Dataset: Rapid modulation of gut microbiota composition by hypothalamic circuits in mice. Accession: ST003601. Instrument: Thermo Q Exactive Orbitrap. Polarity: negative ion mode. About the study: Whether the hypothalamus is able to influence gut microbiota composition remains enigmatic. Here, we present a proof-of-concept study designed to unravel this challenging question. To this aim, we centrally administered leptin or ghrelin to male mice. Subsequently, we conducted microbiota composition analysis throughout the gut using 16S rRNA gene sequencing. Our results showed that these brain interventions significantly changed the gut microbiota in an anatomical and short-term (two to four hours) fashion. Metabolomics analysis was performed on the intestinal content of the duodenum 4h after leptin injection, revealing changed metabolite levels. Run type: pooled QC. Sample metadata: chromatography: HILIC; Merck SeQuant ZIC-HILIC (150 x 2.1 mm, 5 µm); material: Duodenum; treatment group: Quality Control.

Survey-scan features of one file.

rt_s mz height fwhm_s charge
800 88.041 1.0e5 84 -
800 491.211 5.4e4 19 -
804 113.056 2.1e5 186 -
804 113.050 7.3e4 158 -
804 92.035 5.3e4 80 -
804 313.098 4.3e4 77 -
804 194.925 3.6e4 25 -
804 90.974 3.3e4 35 -
804 255.135 2.5e4 22 -
807 273.020 5.4e5 26 -
807 292.072 4.7e5 16 -
807 816.309 3.8e5 9 -
807 370.089 3.6e5 19 -
807 319.091 3.1e5 19 -
807 75.527 2.9e5 13 -
807 354.073 2.5e5 16 -
807 333.059 2.2e5 22 -
807 294.069 1.7e5 13 -
807 447.094 1.1e5 13 -
807 255.010 8.9e4 16 -
807 296.982 5.9e4 19 -
807 386.062 5.7e4 16 -
807 178.052 3.0e4 26 -
810 61.988 4.6e5 22 -
810 91.027 3.8e5 45 -
810 78.958 1.9e5 13 -
810 627.193 7.6e4 13 -
810 549.174 6.7e4 13 -
810 589.335 4.3e4 13 -
813 386.033 9.1e5 16 1
813 183.005 3.5e4 29 -
817 161.058 7.9e5 13 -
817 68.996 3.3e5 26 -
817 420.174 5.6e4 32 -
817 310.932 4.0e4 35 -
820 606.074 9.7e5 13 1
820 202.084 3.5e5 13 -
820 90.980 3.1e5 35 -
820 232.094 3.0e5 13 -
820 262.104 2.5e5 13 -
